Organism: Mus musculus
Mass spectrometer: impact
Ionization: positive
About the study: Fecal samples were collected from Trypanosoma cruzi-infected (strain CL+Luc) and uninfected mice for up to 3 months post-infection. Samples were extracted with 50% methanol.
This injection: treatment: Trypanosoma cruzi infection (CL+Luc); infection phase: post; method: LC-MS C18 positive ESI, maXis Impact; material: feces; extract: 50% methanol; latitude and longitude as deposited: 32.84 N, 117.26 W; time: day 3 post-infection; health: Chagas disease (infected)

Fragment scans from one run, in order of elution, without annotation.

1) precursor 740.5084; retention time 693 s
MAJOR (>50%): 740.5090
MINOR (<10%): 737.4998	496.3302	489.3220	467.3110	460.3031	447.2928	438.2892	431.2813	409.2686

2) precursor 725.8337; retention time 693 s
MAJOR (>50%): 725.8337
MODERATE (10-50%): 706.8205	706.4852	706.1527
MINOR (<10%): 496.3322	467.3104	447.2952	438.2893	409.2684	117.0953

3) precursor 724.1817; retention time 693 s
MAJOR (>50%): 721.4977	721.1625	720.8268
MODERATE (10-50%): 721.8301	706.8195	706.4854	706.1522	467.3091	447.2935	438.2899

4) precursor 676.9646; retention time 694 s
MAJOR (>50%): 676.9623	675.4505	674.9543	674.6963	674.4576	468.3002	453.2959	447.2881	438.2876	117.0954

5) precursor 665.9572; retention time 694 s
MAJOR (>50%): 665.9545	663.9460	663.6955	663.4406	226.9550
MODERATE (10-50%): 554.3678	533.3449	439.2813	438.2923	117.0957

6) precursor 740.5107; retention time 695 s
MAJOR (>50%): 740.5110
MINOR (<10%): 737.5037	723.4897	496.3339	489.3244	467.3130	460.3036	438.2914	431.2833	409.2707

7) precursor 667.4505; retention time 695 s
MAJOR (>50%): 667.4484
MINOR (<10%): 663.9432	533.3517	497.3290	496.3325	482.3191	446.2820	438.2900	409.2712	226.9557

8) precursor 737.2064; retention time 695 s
MAJOR (>50%): 518.3455	489.3239	467.3115	460.3023	447.2961	438.2900	431.2834	409.2711	402.2625	117.0965

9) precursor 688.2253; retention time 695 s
MAJOR (>50%): 686.4487	686.1251	670.4506	667.6940	175.1366	117.0974
MODERATE (10-50%): 679.4683	409.2658	380.2462	99.0860

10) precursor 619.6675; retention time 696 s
MAJOR (>50%): 619.6685
MINOR (<10%): 617.9105	617.4100	554.3693	496.8307	496.3284	467.3113	447.2898	438.2850	226.9568

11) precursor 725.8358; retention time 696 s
MAJOR (>50%): 725.8349
MINOR (<10%): 679.4625	621.4195	505.3368	496.3331	467.3122	447.2944	438.2912	409.2704	389.2535

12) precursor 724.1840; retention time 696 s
MAJOR (>50%): 721.1648	720.8267	679.4603	621.4206	505.3372	496.3329	467.3116	447.2952	438.2916	409.2691

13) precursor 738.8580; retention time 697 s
MAJOR (>50%): 723.4880	496.3312	491.3206	489.3234	467.3130	460.3037	447.2957	438.2924	431.2823	117.0961

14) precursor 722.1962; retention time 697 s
MAJOR (>50%): 679.4619	621.4201	563.3792	525.3518	505.3370	496.3326	467.3119	447.2968	438.2909	409.2713

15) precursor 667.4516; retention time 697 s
MAJOR (>50%): 667.4501
MODERATE (10-50%): 226.9540
MINOR (<10%): 591.3891	526.3480	525.3552	496.3341	475.3078	439.2773	409.2735	117.0958

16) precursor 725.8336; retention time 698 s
MAJOR (>50%): 725.8356
MINOR (<10%): 679.4609	563.3788	525.3553	505.3372	496.3318	467.3108	447.2954	438.2907	409.2699

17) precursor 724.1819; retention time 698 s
MAJOR (>50%): 679.4604	621.4200	563.3799	505.3369	496.3329	467.3112	447.2945	438.2906	409.2687	389.2540

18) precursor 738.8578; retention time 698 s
MAJOR (>50%): 679.4597	496.3320	489.3236	467.3124	460.3029	447.2945	438.2896	433.2785	431.2830	117.0957

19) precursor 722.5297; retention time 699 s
MAJOR (>50%): 679.4628	621.4194	525.3537	505.3363	496.3314	467.3118	447.2953	438.2907	409.2695	389.2544

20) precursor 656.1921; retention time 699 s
MAJOR (>50%): 656.1909
MINOR (<10%): 653.1864	652.6866	555.3654	540.3611	504.3305	475.3049	467.3084	438.2917	117.0951

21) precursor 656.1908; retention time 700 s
MAJOR (>50%): 656.1899
MINOR (<10%): 598.3937	518.3445	497.3239	475.3112	468.3028	439.2814	432.2689	431.2791	388.2492

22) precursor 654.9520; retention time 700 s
MAJOR (>50%): 652.9361	652.6850	652.4272	577.3754	496.3297	475.3106	453.2926	431.2779	175.1376	117.0952

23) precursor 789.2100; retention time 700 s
MAJOR (>50%): 789.2079
MINOR (<10%): 740.5085	737.4990	621.4194	533.3504	504.3291	475.3080	467.3099	417.2639	117.0948

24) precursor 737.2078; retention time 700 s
MAJOR (>50%): 679.4586	496.3297	489.3242	467.3109	460.3037	447.2939	438.2900	431.2817	409.2688	117.0954

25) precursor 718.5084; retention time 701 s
MAJOR (>50%): 679.4615	621.4207	563.3765	505.3362	496.3320	467.3123	447.2943	438.2905	409.2704	117.0955

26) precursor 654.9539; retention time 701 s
MAJOR (>50%): 652.4370	651.4366	526.3482	489.3237	475.3121	432.2770	431.2842	424.2748	175.1366	117.0954

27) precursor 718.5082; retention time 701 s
MAJOR (>50%): 679.4612	621.4201	563.3820	505.3364	496.3328	467.3117	447.2953	438.2905	409.2698	117.0958

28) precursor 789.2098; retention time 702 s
MAJOR (>50%): 789.2089
MINOR (<10%): 740.5111	725.8411	621.4206	504.3318	475.3084	446.2895	438.2906	175.1369	117.0960

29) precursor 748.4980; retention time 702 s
MAJOR (>50%): 726.1703	725.8358	725.5010
MODERATE (10-50%): 726.8368	726.5040
MINOR (<10%): 745.8411	745.5155	745.1796	744.8412	727.1723

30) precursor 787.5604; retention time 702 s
MAJOR (>50%): 740.5101	740.1736	504.3295	475.3081	447.2930	446.2883	417.2709	175.1369	117.0959	99.0852

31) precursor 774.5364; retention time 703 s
MAJOR (>50%): 774.5366
MODERATE (10-50%): 725.8391	725.5030
MINOR (<10%): 726.5048	726.1711	496.3323	482.3181	467.3105	453.2983	117.0971

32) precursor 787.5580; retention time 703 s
MAJOR (>50%): 737.5038	679.4595	621.4232	563.3777	533.3499	504.3316	475.3121	446.2866	438.2907	117.0957

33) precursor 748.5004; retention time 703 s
MAJOR (>50%): 726.1708	725.8375	725.5018
MODERATE (10-50%): 745.5168	745.1839	744.8457	726.8384	726.5062
MINOR (<10%): 745.8461	727.1755

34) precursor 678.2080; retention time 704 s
MAJOR (>50%): 678.2094
MODERATE (10-50%): 438.2949
MINOR (<10%): 675.9561	675.4512	554.3807	525.3550	496.3344	467.3090	447.2940	409.2654

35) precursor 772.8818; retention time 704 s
MAJOR (>50%): 726.1738	725.8371	725.5062	511.3413	482.3190	117.0964
MODERATE (10-50%): 726.5093	496.3347	467.3113	453.2966

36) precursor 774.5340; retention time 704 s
MAJOR (>50%): 774.5358
MODERATE (10-50%): 725.8353
MINOR (<10%): 726.1727	725.5009	482.3188	467.3134	453.2965	424.2744	395.2552	117.0958

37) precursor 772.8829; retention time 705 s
MAJOR (>50%): 726.1742	725.8395	725.5055
MODERATE (10-50%): 769.8660	767.5134	482.3221	453.2995	419.2650	409.2709	395.2535

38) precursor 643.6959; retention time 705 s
MAJOR (>50%): 641.4250	640.9190	640.4137	467.3183
MODERATE (10-50%): 641.9226	554.3735	526.3500	518.3485	438.2917	381.2416

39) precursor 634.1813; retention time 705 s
MAJOR (>50%): 634.1796
MODERATE (10-50%): 226.9561	158.9685
MINOR (<10%): 632.4100	631.4037	631.1808	630.9256	630.6721	453.2993	90.9825

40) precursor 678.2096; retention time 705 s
MAJOR (>50%): 678.2054
MODERATE (10-50%): 525.3560	467.3172	438.2925	175.1363
MINOR (<10%): 675.9512	669.4058	525.8564	496.3338	133.0907

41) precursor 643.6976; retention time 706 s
MAJOR (>50%): 641.4285	640.9172	640.4131
MODERATE (10-50%): 641.9233	533.3509	525.8561	497.3320	467.3130	438.2905	175.1372

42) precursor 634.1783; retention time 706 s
MAJOR (>50%): 634.1785
MODERATE (10-50%): 631.4111	226.9552	158.9700
MINOR (<10%): 632.4051	630.9309	533.8436	533.3498	439.2934	117.0970

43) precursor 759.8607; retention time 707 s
MAJOR (>50%): 759.8599
MODERATE (10-50%): 740.5089	740.1714
MINOR (<10%): 740.8462	518.3420	489.3266	467.3159	460.3032	431.2831	117.0958

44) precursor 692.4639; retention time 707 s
MAJOR (>50%): 692.4681
MODERATE (10-50%): 689.7173	689.4567	689.2158	688.9596
MINOR (<10%): 689.9713	679.4594	533.3506	525.3539	87.0506

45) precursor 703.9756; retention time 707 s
MAJOR (>50%): 703.9747
MODERATE (10-50%): 505.3375	409.2680	226.9555
MINOR (<10%): 700.4728	621.4102	534.3399	467.3131	438.2936	175.1362

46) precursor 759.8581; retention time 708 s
MAJOR (>50%): 759.8580
MODERATE (10-50%): 740.5105
MINOR (<10%): 740.8448	740.1765	489.3262	467.3138	447.2966	438.2920	409.2685	117.0955

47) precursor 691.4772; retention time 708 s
MAJOR (>50%): 691.4681	689.4570	689.2084	688.9590
MODERATE (10-50%): 689.9701	689.7133	688.4719	591.4003	467.8159	175.1379

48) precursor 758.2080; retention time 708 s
MAJOR (>50%): 755.5198	755.1849	754.8528	740.5109	740.1787	496.3358
MODERATE (10-50%): 755.8537	740.8479	621.4191	489.3266

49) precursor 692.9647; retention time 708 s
MAJOR (>50%): 692.9656
MODERATE (10-50%): 689.4585	584.3916
MINOR (<10%): 612.9199	563.3731	554.3779	526.3458	525.3583	483.3143	438.2882

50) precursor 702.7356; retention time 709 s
MAJOR (>50%): 702.7317	226.9547
MODERATE (10-50%): 700.4825	700.2275	496.3297	438.2926	409.2715	158.9679	117.0970	99.0851

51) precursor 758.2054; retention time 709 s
MAJOR (>50%): 755.1866	754.8554	737.5035	547.3642	518.3447	467.3094	460.3041	438.2913	431.2833	117.0956

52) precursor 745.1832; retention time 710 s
MAJOR (>50%): 745.1818	725.8344	725.4999
MODERATE (10-50%): 726.5037	726.1693	438.2926
MINOR (<10%): 741.5103	496.3313	467.3156	409.2695

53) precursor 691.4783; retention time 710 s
MAJOR (>50%): 691.4711	689.4574	689.2124	233.1807	117.0957
MODERATE (10-50%): 688.9609	505.3371	482.3155	175.1367	157.1268

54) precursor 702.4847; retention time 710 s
MAJOR (>50%): 702.4778	681.9582	226.9544
MODERATE (10-50%): 700.4655	699.9709	699.4662	698.9531	682.2100	175.1366	117.0943

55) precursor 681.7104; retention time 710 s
MAJOR (>50%): 681.7081
MODERATE (10-50%): 678.4553	678.2059
MINOR (<10%): 679.4623	678.9616	678.7051	667.1992	577.3759	439.2799	117.0961

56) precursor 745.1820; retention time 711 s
MAJOR (>50%): 745.1822
MODERATE (10-50%): 726.5055	726.1713	725.8352	725.5005
MINOR (<10%): 496.3333	467.3119	447.2941	438.2906	409.2692

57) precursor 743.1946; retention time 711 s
MAJOR (>50%): 740.8450	740.5088	740.1754
MODERATE (10-50%): 741.5101	741.1776	726.1700	725.8346	725.4989	467.3119	409.2695

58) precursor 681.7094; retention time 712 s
MAJOR (>50%): 681.7094
MODERATE (10-50%): 678.4533	678.2012
MINOR (<10%): 678.7096	554.3727	490.3160	475.3036	446.2875	417.2671	117.0952

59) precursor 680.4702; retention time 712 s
MAJOR (>50%): 678.4536	678.2073	677.9584	677.4081
MODERATE (10-50%): 680.4733	678.9561	678.7068	677.2169	577.3770	497.3253

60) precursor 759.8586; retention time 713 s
MAJOR (>50%): 759.8574
MINOR (<10%): 525.3566	496.3329	489.3243	467.3112	447.2935	438.2898	431.2826	409.2690	117.0957

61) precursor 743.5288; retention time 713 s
MAJOR (>50%): 740.8455	740.5070	740.1738
MODERATE (10-50%): 725.8347	725.5016	525.3533	496.3320	467.3097	447.2953	438.2901

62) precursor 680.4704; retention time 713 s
MAJOR (>50%): 680.4702	678.4537	678.1979	677.9555	677.4118
MODERATE (10-50%): 678.7026	677.4584	467.3152	424.2737	117.0959

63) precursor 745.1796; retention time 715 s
MAJOR (>50%): 745.1811
MINOR (<10%): 737.5022	725.8326	725.4966	679.4597	525.3524	496.3329	467.3116	438.2912	409.2690

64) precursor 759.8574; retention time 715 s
MAJOR (>50%): 759.8569
MINOR (<10%): 518.3442	496.3313	489.3226	467.3125	460.3035	438.2901	431.2828	409.2683	402.2601

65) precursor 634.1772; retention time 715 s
MAJOR (>50%): 634.1777
MODERATE (10-50%): 226.9539
MINOR (<10%): 631.4033	554.3707	548.3532	525.3610	496.3239	438.2899	409.2729	158.9669

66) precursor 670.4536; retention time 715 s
MAJOR (>50%): 670.4506
MODERATE (10-50%): 667.6979	667.4452	667.1959	666.9525
MINOR (<10%): 667.9442	656.4387	417.2661	117.0947	87.0499

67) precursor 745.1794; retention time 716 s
MAJOR (>50%): 745.1802
MINOR (<10%): 737.5010	679.4598	554.3733	525.3511	496.3307	467.3094	447.2938	438.2901	409.2676

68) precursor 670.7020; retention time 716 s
MAJOR (>50%): 670.7023
MINOR (<10%): 667.6964	667.4393	667.1973	526.3441	504.3234	475.3118	468.2934	410.2602	117.0944

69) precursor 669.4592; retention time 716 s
MAJOR (>50%): 667.4407	667.1984	666.9476	666.7055	666.4606	666.2100	665.9613
MODERATE (10-50%): 667.6970	226.9542	158.9673

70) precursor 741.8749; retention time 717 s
MAJOR (>50%): 737.5013	679.4611	525.3513	496.3307	467.3112	447.2928	438.2897	409.2697	389.2510	380.2480

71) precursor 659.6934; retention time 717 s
MAJOR (>50%): 659.6949
MODERATE (10-50%): 656.9393	656.6855	656.4434	656.1877
MINOR (<10%): 655.9369	562.3738	540.3571	417.2673	395.2592

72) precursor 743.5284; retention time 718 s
MAJOR (>50%): 737.5008	679.4589	621.4189	563.3773	505.3365	496.3310	467.3109	447.2926	438.2900	409.2686

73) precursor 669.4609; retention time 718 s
MAJOR (>50%): 667.4478	666.9490	666.4560	666.2073	226.9538
MODERATE (10-50%): 667.7025	667.1993	667.0988	666.7148	665.9604

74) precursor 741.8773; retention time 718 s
MAJOR (>50%): 737.5016	679.4592	525.3526	505.3362	496.3312	467.3117	447.2943	438.2905	409.2691	380.2491

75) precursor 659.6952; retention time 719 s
MAJOR (>50%): 659.6972
MODERATE (10-50%): 656.9415	656.6902	656.4434	656.1871
MINOR (<10%): 655.9390	651.4239	446.2889	417.2679	395.2518

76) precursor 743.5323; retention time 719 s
MAJOR (>50%): 737.5052	679.4636	621.4221	525.3547	505.3382	496.3336	467.3130	447.2958	438.2903	409.2702

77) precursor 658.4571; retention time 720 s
MAJOR (>50%): 656.4439	656.1938	655.9356
MODERATE (10-50%): 656.9515	656.6925	533.3488	525.3545	496.3291	467.8076	117.0960

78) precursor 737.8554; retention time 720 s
MAJOR (>50%): 679.4655	563.3807	525.3555	505.3377	496.3330	467.3122	447.2953	438.2922	389.2542	117.0959

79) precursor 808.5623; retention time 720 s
MAJOR (>50%): 808.5580
MINOR (<10%): 760.2017	759.8611	759.5250	745.1872	475.3130	467.3102	438.2918	409.2703	157.1274

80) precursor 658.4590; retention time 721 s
MAJOR (>50%): 656.4478	656.1943	655.9409
MODERATE (10-50%): 656.7028	540.3624	482.3183	467.8156	453.2980	424.2733	389.2524

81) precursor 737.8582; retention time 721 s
MAJOR (>50%): 679.4637	621.4223	505.3371	496.3343	467.3155	447.2977	438.2938	409.2719	389.2542	117.0965

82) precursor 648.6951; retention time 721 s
MAJOR (>50%): 648.6933
MODERATE (10-50%): 646.4440	645.9432	645.6887	645.4360	645.1884
MINOR (<10%): 646.9331	644.9429	634.4310	482.3238

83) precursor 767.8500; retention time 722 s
MAJOR (>50%): 745.5197	745.1853	744.8519
MODERATE (10-50%): 764.8698	764.5297	764.1906	746.1877	745.8530
MINOR (<10%): 765.1859	226.9576

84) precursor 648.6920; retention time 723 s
MAJOR (>50%): 648.6904
MODERATE (10-50%): 645.6888	645.4382	645.1860
MINOR (<10%): 646.9299	646.4256	645.9336	633.9316	380.2497	117.0983

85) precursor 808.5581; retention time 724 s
MAJOR (>50%): 808.5581
MINOR (<10%): 760.1911	759.8600	759.5267	467.3127	447.2964	446.2875	417.2686	157.1269	117.0964

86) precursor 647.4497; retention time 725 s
MAJOR (>50%): 645.4361	645.1857
MODERATE (10-50%): 645.6896	644.9339	525.3530	482.3170	453.2936	447.2918	380.2452	133.0914

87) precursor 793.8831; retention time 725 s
MAJOR (>50%): 793.8785
MODERATE (10-50%): 745.1836	744.8472
MINOR (<10%): 745.5184	737.5073	511.3422	453.2963	438.2899	424.2750	117.0964

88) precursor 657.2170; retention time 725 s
MAJOR (>50%): 584.3856	569.3784	540.3581	496.3337	467.3104	453.2944	446.2890	431.2831	409.2677	117.0958

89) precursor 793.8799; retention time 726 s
MAJOR (>50%): 793.8802
MODERATE (10-50%): 745.1817	744.8500
MINOR (<10%): 745.5176	467.3129	453.2962	438.2930	424.2780	409.2728	157.1261

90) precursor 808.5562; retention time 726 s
MAJOR (>50%): 808.5567
MINOR (<10%): 759.8575	621.4225	533.3495	496.3286	447.2962	446.2865	417.2662	157.1266	117.0960

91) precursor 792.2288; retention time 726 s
MAJOR (>50%): 745.5215	745.1846	744.8467	482.3143	453.2951	175.1365	117.0949
MODERATE (10-50%): 467.3111	447.2946	233.1771

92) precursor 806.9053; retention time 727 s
MAJOR (>50%): 679.4633	504.3301	475.3046	467.3140	447.2953	446.2845	175.1361	117.0955
MODERATE (10-50%): 563.3790	533.3536

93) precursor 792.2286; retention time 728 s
MAJOR (>50%): 745.1846	744.8477	709.4705	569.3800	511.3352	496.3310	482.3177	438.2888	424.2772	117.0954

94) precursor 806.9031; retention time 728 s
MAJOR (>50%): 679.4588	504.3305	475.3083	467.3130	447.2941	438.2889	409.2700	175.1374	157.1254	117.0957

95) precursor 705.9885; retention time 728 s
MAJOR (>50%): 704.4728	703.9691	703.7224	703.4800
MODERATE (10-50%): 704.2292	702.9825	702.4783	621.4258	496.3346	117.0956

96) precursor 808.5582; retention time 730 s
MAJOR (>50%): 808.5563
MINOR (<10%): 562.3721	475.3084	467.3076	446.2881	417.2686	175.1375	157.1266	117.0954	99.0863

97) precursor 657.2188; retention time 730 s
MAJOR (>50%): 525.3492	496.3317	467.3084	460.3046	447.2978	438.2929	409.2704	389.2523	380.2481	175.1373

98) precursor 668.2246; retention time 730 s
MAJOR (>50%): 666.7039	666.4569	666.2133	649.1932	648.6884	639.3975	621.4087	525.3442	438.2903	117.0954

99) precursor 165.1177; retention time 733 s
MAJOR (>50%): 124.0904	107.0648
MODERATE (10-50%): 148.0903
MINOR (<10%): 163.0992	108.0714	83.0666	66.0403
